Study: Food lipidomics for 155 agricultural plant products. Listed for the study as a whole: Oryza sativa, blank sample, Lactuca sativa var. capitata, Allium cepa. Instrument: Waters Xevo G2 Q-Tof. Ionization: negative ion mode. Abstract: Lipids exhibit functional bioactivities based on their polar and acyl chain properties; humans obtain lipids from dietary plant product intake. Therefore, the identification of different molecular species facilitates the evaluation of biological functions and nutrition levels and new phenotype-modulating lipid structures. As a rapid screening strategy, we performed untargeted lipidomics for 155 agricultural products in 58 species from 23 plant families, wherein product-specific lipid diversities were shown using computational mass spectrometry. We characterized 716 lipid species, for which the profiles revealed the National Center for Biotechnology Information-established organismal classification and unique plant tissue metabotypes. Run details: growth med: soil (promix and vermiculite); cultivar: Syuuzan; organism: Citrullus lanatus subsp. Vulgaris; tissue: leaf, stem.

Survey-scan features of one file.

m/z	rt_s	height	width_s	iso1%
137.037	642	2.4e2	1	-
123.061	642	2.9e2	2	-
148.051	642	2.2e2	2	-
110.040	642	2.0e2	2	-
127.052	643	2.7e2	2	-
322.714	643	4.2e2	5	-
951.523	643	3.3e2	4	-
732.446	644	4.7e2	1	-
670.464	644	3.1e2	3	-
734.445	644	2.0e2	2	-
938.523	644	2.6e2	3	-
123.056	644	2.5e2	2	-
134.900	645	2.5e2	2	-
695.473	645	2.4e2	3	-
299.203	645	7.4e2	4	-
691.428	645	5.1e2	3	-
756.433	645	2.5e2	2	-
324.716	645	2.8e2	3	-
734.476	645	2.7e2	1	-
697.479	646	3.1e2	2	-
187.939	646	2.4e2	3	-
121.043	646	2.8e2	1	-
139.010	646	2.0e2	2	-
937.526	646	4.2e2	1	63
197.809	647	5.6e2	5	-
670.449	647	5.3e2	2	-
219.846	647	4.7e2	2	-
136.050	647	2.4e2	1	-
939.542	647	3.0e2	2	-
672.474	647	2.6e2	1	-
953.503	647	2.2e2	2	-
734.454	647	5.5e2	2	-
322.718	647	5.2e2	2	-
732.442	647	2.0e2	3	-
320.714	647	2.7e2	2	-
157.932	647	2.5e2	2	-
144.881	648	3.7e2	2	-
159.977	648	3.5e2	2	-
124.054	648	2.0e2	3	-
195.812	648	6.2e2	4	-
243.901	648	3.6e2	2	-
134.040	649	3.2e2	1	-
136.053	649	2.4e2	3	-
106.041	649	2.4e2	3	-
130.042	649	1.9e2	4	-
693.450	649	7.0e2	4	-
299.200	649	6.3e2	5	-
322.712	649	3.0e2	4	-
318.720	649	2.2e2	3	-
695.455	649	3.2e2	3	-
123.060	649	3.2e2	3	-
197.810	650	5.8e2	2	-
672.450	650	4.0e2	2	-
938.545	650	2.3e2	2	-
121.040	651	2.1e2	4	-
669.462	651	4.8e2	3	-
670.447	651	4.2e2	1	-
134.038	651	3.4e2	2	-
144.883	651	4.2e2	3	-
320.716	651	3.9e2	3	-
257.819	651	2.0e2	6	-
322.716	652	4.1e2	3	-
107.023	652	2.4e2	3	-
195.816	652	3.1e2	3	-
694.455	652	2.7e2	2	-
201.955	652	2.3e2	1	-
150.067	652	2.0e2	2	-
142.884	652	3.8e2	3	-
697.479	652	1.9e2	6	-
197.811	653	5.1e2	3	-
691.426	653	3.3e2	2	-
754.432	653	2.2e2	2	-
733.459	653	2.7e2	2	-
671.460	653	5.8e2	4	38
119.949	653	2.4e2	3	-
732.451	653	2.1e2	4	-
107.025	654	2.3e2	2	-
952.523	654	2.6e2	1	-
951.492	654	4.8e2	2	-
159.981	654	2.5e2	1	-
123.055	654	2.3e2	1	-
938.533	655	4.2e2	3	-
134.038	655	3.6e2	1	-
691.440	655	3.6e2	3	66
137.037	655	2.0e2	1	-
148.054	655	2.4e2	1	-
299.204	655	7.2e2	6	-
937.528	655	3.9e2	6	-
139.006	656	2.0e2	3	-
150.067	656	2.8e2	2	-
199.810	656	2.7e2	3	-
672.470	657	3.6e2	2	-
754.431	657	2.8e2	3	-
693.442	657	4.6e2	3	-
695.465	657	3.3e2	4	-
322.716	658	5.0e2	4	-
320.715	658	4.3e2	3	-
255.821	658	2.9e2	5	-
124.054	658	2.2e2	4	-
199.807	659	3.1e2	5	-
101.934	659	2.0e2	3	-
120.055	659	3.4e2	2	-
694.441	659	2.2e2	3	-
756.465	659	2.0e2	3	-
159.979	659	2.6e2	2	-
219.845	659	5.0e2	1	-
144.884	659	3.4e2	4	-
231.936	660	2.2e2	3	-
754.430	660	3.0e2	1	-
137.007	660	2.1e2	2	-
195.810	660	5.4e2	5	-
142.883	660	3.6e2	4	-
324.716	660	2.0e2	4	-
938.542	660	3.1e2	3	-
243.900	661	2.8e2	3	-
187.941	661	2.3e2	2	-
672.479	661	2.1e2	2	-
691.442	662	2.7e2	2	-
123.057	662	2.3e2	5	-
695.474	662	4.4e2	2	-
320.717	662	3.4e2	2	-
951.515	662	2.7e2	2	-
201.962	662	2.0e2	3	-
299.204	662	6.0e2	3	-
144.882	662	3.6e2	2	-
182.842	662	2.0e2	2	-
322.712	663	4.3e2	2	-
199.804	663	4.2e2	4	-
691.434	663	3.5e2	2	-
697.480	663	2.8e2	1	-
255.826	663	4.6e2	2	-
121.037	663	3.0e2	2	-
952.505	663	2.7e2	1	-
693.446	664	3.9e2	4	-
322.716	664	5.4e2	3	-
134.038	664	3.2e2	2	-
148.052	664	3.2e2	2	-
159.975	664	2.1e2	2	-
134.897	665	2.5e2	3	-
162.841	665	2.0e2	2	-
299.205	665	6.0e2	3	-
219.845	665	3.5e2	2	-
136.047	665	2.6e2	2	-
257.822	665	2.4e2	2	-
696.473	665	2.1e2	2	-
106.041	665	2.3e2	5	-
320.720	666	4.0e2	5	-
144.879	666	5.7e2	1	-
693.454	666	4.4e2	3	-
322.717	666	3.6e2	4	-
697.490	666	2.0e2	3	-
324.711	667	2.5e2	2	-
299.201	667	5.7e2	4	-
485.279	667	2.9e2	2	-
197.806	668	3.5e2	2	-
121.037	668	2.5e2	4	-
144.886	668	2.3e2	3	-
199.809	668	4.5e2	3	-
953.528	668	2.7e2	3	-
159.973	668	2.6e2	2	-
756.441	668	2.3e2	2	-
137.011	668	2.0e2	2	-
951.515	669	7.6e2	1	-
195.808	669	6.0e2	2	-
255.824	669	2.2e2	2	-
134.038	669	2.5e2	2	-
754.431	669	2.4e2	3	-
219.845	669	3.4e2	3	-
732.447	669	3.0e2	4	-
110.036	669	2.6e2	2	-
257.821	670	2.6e2	3	-
182.835	670	2.3e2	5	-
112.998	670	4.2e2	2	-
106.044	670	2.6e2	2	-
299.203	670	7.4e2	2	-
693.455	670	6.9e2	3	-
199.802	670	2.7e2	3	-
697.483	671	2.5e2	3	-
146.965	671	4.8e2	3	-
671.462	671	4.3e2	2	-
694.457	671	3.6e2	3	-
939.547	672	2.0e2	2	-
734.466	672	3.1e2	2	-
320.719	672	2.6e2	2	-
148.051	672	2.3e2	2	-
106.039	672	2.0e2	3	-
299.204	673	6.3e2	1	-
255.818	673	3.3e2	2	-
134.037	673	3.1e2	1	-
324.716	673	1.9e2	3	-
144.882	674	4.6e2	2	-
243.900	674	3.3e2	2	-
123.056	674	2.4e2	5	-
756.459	674	2.2e2	2	-
120.059	674	2.0e2	2	-
951.512	674	5.1e2	1	-
671.461	675	5.5e2	3	-
299.200	675	5.1e2	2	-
320.720	675	4.9e2	4	-
322.712	675	3.3e2	2	-
